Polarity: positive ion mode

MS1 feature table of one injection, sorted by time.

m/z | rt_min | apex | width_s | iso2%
318.689 | 2.31 | 5.8e3 | 3 | -
218.148 | 2.31 | 4.6e3 | 2 | -
446.995 | 2.31 | 4.2e3 | 2 | -
356.192 | 2.32 | 1.8e4 | 2 | -
505.277 | 2.32 | 1.2e4 | 2 | -
520.751 | 2.32 | 1.2e4 | 2 | -
404.428 | 2.32 | 9.0e3 | 2 | -
334.139 | 2.32 | 8.1e3 | 2 | -
521.259 | 2.32 | 6.9e3 | 2 | -
404.826 | 2.32 | 5.3e3 | 2 | -
360.155 | 2.32 | 4.8e3 | 4 | -
505.526 | 2.32 | 1.3e4 | 2 | -
346.219 | 2.32 | 1.3e4 | 2 | -
404.625 | 2.32 | 1.0e4 | 2 | -
348.180 | 2.32 | 7.4e3 | 3 | -
279.096 | 2.32 | 7.4e3 | 4 | -
230.153 | 2.32 | 5.1e3 | 3 | -
243.181 | 2.33 | 2.6e4 | 2 | -
148.112 | 2.33 | 1.0e4 | 2 | -
116.070 | 2.33 | 6.7e3 | 3 | -
275.107 | 2.33 | 4.9e3 | 3 | -
354.208 | 2.33 | 4.9e3 | 4 | -
491.718 | 2.33 | 4.2e3 | 2 | -
227.078 | 2.33 | 2.6e4 | 2 | -
142.065 | 2.33 | 2.5e4 | 2 | -
289.049 | 2.33 | 2.4e4 | 2 | -
243.044 | 2.33 | 1.2e4 | 2 | -
435.239 | 2.33 | 1.0e4 | 3 | -
235.668 | 2.33 | 1.0e4 | 3 | -
160.075 | 2.33 | 1.0e4 | 2 | -
447.133 | 2.33 | 1.0e4 | 1 | -
306.037 | 2.33 | 9.1e3 | 2 | -
418.227 | 2.33 | 8.3e3 | 3 | -
91.053 | 2.33 | 6.4e3 | 3 | -
372.998 | 2.33 | 6.3e3 | 3 | -
199.185 | 2.33 | 5.5e3 | 7 | -
341.013 | 2.33 | 4.8e3 | 2 | -
302.080 | 2.33 | 4.6e3 | 2 | -
130.065 | 2.34 | 2.2e4 | 2 | -
438.587 | 2.34 | 1.9e4 | 2 | -
470.330 | 2.34 | 1.0e4 | 3 | -
308.703 | 2.34 | 7.3e3 | 2 | -
418.222 | 2.34 | 7.3e3 | 2 | -
439.256 | 2.34 | 5.7e3 | 2 | -
529.326 | 2.34 | 5.2e3 | 2 | -
664.968 | 2.34 | 4.8e3 | 2 | -
657.374 | 2.34 | 4.7e3 | 2 | -
357.247 | 2.34 | 4.1e3 | 2 | -
346.692 | 2.34 | 2.2e4 | 2 | -
434.254 | 2.34 | 1.5e4 | 3 | -
714.347 | 2.34 | 8.0e3 | 2 | -
365.660 | 2.34 | 4.7e3 | 2 | -
470.760 | 2.34 | 4.6e3 | 2 | -
416.754 | 2.34 | 4.4e3 | 3 | -
414.907 | 2.35 | 1.7e4 | 2 | -
375.186 | 2.35 | 6.1e3 | 2 | -
715.361 | 2.35 | 5.9e3 | 2 | -
258.179 | 2.35 | 5.0e3 | 2 | -
428.253 | 2.35 | 4.9e3 | 2 | -
440.248 | 2.36 | 2.6e4 | 3 | -
422.148 | 2.36 | 1.7e4 | 2 | -
805.338 | 2.36 | 1.6e4 | 2 | -
377.165 | 2.36 | 5.2e3 | 3 | -
296.166 | 2.36 | 5.0e3 | 2 | -
345.702 | 2.37 | 1.5e4 | 2 | -
472.752 | 2.37 | 1.1e4 | 3 | -
386.628 | 2.37 | 1.0e4 | 2 | -
492.727 | 2.37 | 1.0e4 | 2 | -
487.260 | 2.37 | 7.2e3 | 2 | -
314.207 | 2.37 | 6.4e3 | 2 | -
346.210 | 2.37 | 6.2e3 | 2 | -
558.803 | 2.37 | 6.1e3 | 2 | -
490.936 | 2.37 | 5.2e3 | 2 | -
377.156 | 2.37 | 4.6e3 | 3 | -
414.164 | 2.37 | 4.5e3 | 2 | -
466.217 | 2.37 | 4.3e3 | 2 | -
600.283 | 2.37 | 4.2e3 | 1 | -
543.318 | 2.37 | 1.4e4 | 2 | 13
734.300 | 2.37 | 1.1e4 | 2 | -
297.168 | 2.37 | 7.0e3 | 2 | -
177.953 | 2.37 | 5.6e3 | 44 | -
295.176 | 2.37 | 5.6e3 | 2 | -
488.577 | 2.37 | 4.3e3 | 2 | -
478.678 | 2.37 | 4.3e3 | 2 | -
453.240 | 2.38 | 2.3e4 | 2 | -
441.332 | 2.38 | 1.1e4 | 2 | -
221.172 | 2.38 | 8.9e3 | 2 | -
427.684 | 2.38 | 7.3e3 | 2 | -
295.172 | 2.38 | 5.4e3 | 3 | -
272.933 | 2.38 | 4.9e3 | 3 | -
357.211 | 2.38 | 4.6e3 | 3 | -
816.412 | 2.38 | 4.4e3 | 3 | -
410.240 | 2.38 | 4.2e3 | 3 | -
114.091 | 2.38 | 1.0e4 | 2 | -
255.942 | 2.38 | 9.3e3 | 5 | -
370.854 | 2.39 | 1.6e4 | 2 | -
475.594 | 2.39 | 1.1e4 | 2 | -
281.110 | 2.39 | 8.2e3 | 2 | -
555.775 | 2.39 | 7.1e3 | 2 | -
379.629 | 2.39 | 6.5e3 | 2 | -
